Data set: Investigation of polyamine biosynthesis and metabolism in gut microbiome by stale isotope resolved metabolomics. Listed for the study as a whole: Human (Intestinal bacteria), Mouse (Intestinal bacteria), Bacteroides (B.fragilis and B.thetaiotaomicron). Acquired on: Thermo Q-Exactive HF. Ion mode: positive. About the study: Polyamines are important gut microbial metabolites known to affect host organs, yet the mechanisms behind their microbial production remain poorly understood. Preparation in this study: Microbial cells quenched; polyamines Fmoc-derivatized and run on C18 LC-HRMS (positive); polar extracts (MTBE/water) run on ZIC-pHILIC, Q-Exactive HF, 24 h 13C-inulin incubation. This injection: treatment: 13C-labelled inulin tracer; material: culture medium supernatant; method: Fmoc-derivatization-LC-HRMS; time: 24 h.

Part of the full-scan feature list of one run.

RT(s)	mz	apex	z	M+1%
956	80.0501	1.4e6	-	-
957	101.0713	7.5e5	-	-
957	361.3306	6.1e5	-	-
957	128.1434	7.6e5	-	-
959	131.1561	1.6e6	-	-
964	88.1126	3.0e6	-	-
965	88.1126	3.1e6	-	-
965	80.0501	1.5e6	-	-
966	101.0713	7.1e5	-	-
968	80.0501	1.5e6	-	-
969	130.1185	1.2e6	-	-
970	131.1561	1.7e6	-	-
971	340.3569	5.2e5	-	-
971	107.0494	1.3e6	-	-
973	80.0500	1.5e6	-	-
977	118.0863	7.0e5	-	-
977	114.0915	1.3e6	-	-
977	130.1662	1.9e6	-	-
977	99.5126	1.3e6	-	-
977	130.1681	1.1e6	-	-
978	114.0915	1.6e6	-	-
980	99.5126	2.3e6	-	-
980	111.0204	1.1e6	-	-
980	80.0501	1.6e6	-	-
981	107.0494	2.9e6	-	-
981	131.1561	1.8e6	-	-
981	111.0204	1.6e6	-	-
981	100.5103	1.4e6	-	-
982	115.9642	1.8e6	-	-
982	99.0808	2.2e6	1	7
982	117.9596	8.7e5	-	-
982	108.5177	1.7e6	-	-
984	131.1561	1.8e6	-	-
984	80.0500	1.6e6	1	9
984	101.0600	1.9e6	-	-
986	99.0808	2.9e6	-	-
986	114.0915	1.9e6	-	-
986	109.5154	1.5e6	-	-
986	89.0602	1.2e6	-	-
987	118.0863	9.1e5	-	-
987	81.0704	9.6e5	-	-
988	97.0098	6.1e5	-	-
988	101.0600	2.7e6	-	-
988	88.0047	1.0e6	-	-
989	88.1125	3.1e6	-	-
989	81.0704	1.1e6	-	-
989	114.0915	2.1e6	-	-
990	109.5154	2.7e6	-	-
990	101.5090	1.4e6	-	-
990	101.0119	6.7e5	-	-
990	78.9992	5.3e5	-	-
991	140.9752	7.2e5	-	-
991	138.9798	1.7e6	-	-
991	97.0099	1.1e6	-	-
991	167.9862	7.4e5	-	-
991	109.5154	2.9e6	-	-
991	252.9725	2.3e6	-	-
991	141.9832	2.1e6	-	-
991	165.9908	2.0e6	-	-
991	100.0140	1.6e6	-	-
991	184.9854	1.4e6	-	-
991	98.0139	1.2e6	-	-
991	90.5072	1.2e6	-	-
991	184.0014	1.0e6	-	-
991	140.9954	6.6e5	-	-
991	94.0454	5.5e5	-	-
992	143.9588	1.2e6	-	-
992	161.9694	5.3e5	-	-
992	88.5044	6.4e5	-	-
992	88.0047	1.6e6	-	-
992	133.9746	1.2e6	-	-
993	98.9617	1.9e6	-	-
993	89.0024	7.0e5	-	-
993	90.5072	7.0e5	-	-
993	135.9697	5.5e5	-	-
993	98.0076	5.0e5	-	-
993	116.9720	2.3e6	-	-
993	118.9674	1.0e6	-	-
993	97.0099	9.6e5	-	-
993	254.9680	8.0e5	-	-
993	100.9571	7.4e5	-	-
993	270.9830	6.5e5	-	-
993	114.9565	6.2e5	-	-
993	88.1125	3.0e6	-	-
993	247.1662	8.9e5	-	-
993	109.0194	5.2e5	-	-
994	111.5193	2.6e6	-	-
994	98.0139	2.0e6	-	-
994	82.5376	1.5e6	-	-
994	156.9905	1.2e6	-	-
994	157.9883	1.1e6	-	-
994	158.9859	6.0e5	-	-
994	94.0455	6.0e5	-	-
994	78.9993	5.9e5	-	-
994	207.0173	5.6e5	-	-
994	186.9807	5.5e5	-	-
994	140.9857	4.9e5	-	-
994	114.0915	2.5e6	-	-
994	88.5036	8.4e5	-	-
994	144.9566	7.5e5	-	-
995	112.9670	1.4e6	-	-
995	90.5072	6.7e5	-	-
995	134.9721	5.2e5	-	-
995	253.9703	5.6e5	-	-
996	88.1126	3.0e6	-	-
996	89.0602	2.4e6	-	-
996	136.0214	1.6e6	-	-
996	130.1204	8.6e5	-	-
996	229.9567	4.9e5	-	-
996	140.9617	4.9e5	-	-
996	81.0704	1.8e6	-	-
996	112.9670	1.4e6	-	-
996	111.5193	1.4e6	-	-
997	131.1561	1.5e6	-	-
997	90.5263	1.5e6	-	-
997	99.5315	1.4e6	-	-
997	130.1990	1.1e6	-	-
998	89.0602	2.3e6	-	-
998	104.0498	2.1e6	-	-
998	130.1180	7.9e5	-	-
999	113.0963	5.8e5	-	-
999	91.0394	1.4e6	-	-
1000	211.9839	8.6e5	-	-
1000	111.0204	2.8e6	-	-
1000	81.0704	1.9e6	-	-
1000	98.0140	1.9e6	-	-
1000	99.5315	1.3e6	-	-
1000	125.9862	9.3e5	-	-
1000	234.9998	6.1e5	-	-
1000	84.9602	7.0e5	-	-
1000	79.0184	6.6e5	-	-
1001	91.0394	1.5e6	-	-
1001	118.0652	9.3e5	-	-
1001	131.1663	6.3e5	-	-
1001	88.0047	5.4e5	-	-
1001	89.0602	2.4e6	-	-
1001	79.0548	1.5e6	-	-
1001	130.1182	9.1e5	-	-
1001	88.0236	5.3e5	-	-
1002	114.0915	2.9e6	-	-
1002	88.1125	2.7e6	-	-
1002	104.0497	2.0e6	-	-
1002	136.0214	1.8e6	-	-
1002	121.1013	5.5e5	-	-
1002	116.0528	1.7e6	-	-
1002	193.9734	4.9e5	-	-
1003	108.5177	1.9e6	-	-
1003	130.1995	1.1e6	-	-
1004	89.0602	2.5e6	1	9
1004	100.0842	5.2e5	-	-
1004	130.1183	8.7e5	-	-
1004	91.0394	1.5e6	-	-
1005	130.1545	2.7e6	-	-
1005	81.0704	2.1e6	-	-
1005	101.0964	1.4e6	-	-
1005	102.0916	7.2e5	-	-
1005	120.0237	1.2e6	-	-
1005	130.1195	9.7e5	-	-
1006	140.9510	1.2e6	-	-
1006	88.0762	5.3e5	-	-
1007	131.1560	1.3e6	-	-
1007	89.0602	2.6e6	-	-
1007	120.0237	1.6e6	-	-
1007	224.1278	9.9e5	-	-
1008	130.1982	9.8e5	-	-
1008	153.1272	2.9e6	-	-
1008	81.0704	2.1e6	-	-
1008	116.0528	1.8e6	-	-
1008	91.0394	1.6e6	-	-
1008	275.2578	5.5e5	-	-
1008	130.1641	2.2e6	-	-
1008	120.0237	1.8e6	-	-
1009	130.1198	9.9e5	-	-
1009	85.0653	8.6e5	-	-
1009	153.1272	2.8e6	-	-
1010	89.0602	2.6e6	-	-
1010	139.1116	1.6e6	-	-
1010	391.2837	1.2e6	1	36
1010	99.5125	1.8e6	-	-
1010	130.1989	9.4e5	-	-
1011	280.1621	7.7e5	-	-
1011	130.0081	2.1e6	-	-
1011	99.5126	1.9e6	-	-
1011	80.0500	1.4e6	-	-
1011	87.0809	7.7e5	-	-
1012	81.0704	2.0e6	-	-
1012	89.0602	2.6e6	-	-
1012	136.0214	1.8e6	-	-
1012	102.0133	1.3e6	-	-
1012	88.1125	2.6e6	-	-
1012	81.0704	2.3e6	-	-
1013	120.0237	2.3e6	-	-
1013	118.0652	8.7e5	1	6
1013	295.2871	6.4e5	1	20
1014	114.0915	3.0e6	-	-
1014	143.0394	2.2e6	1	6
1014	373.3031	1.2e6	-	-
1014	205.0857	1.8e6	-	-
1014	115.1119	1.1e6	-	-
1015	79.0548	1.7e6	-	-
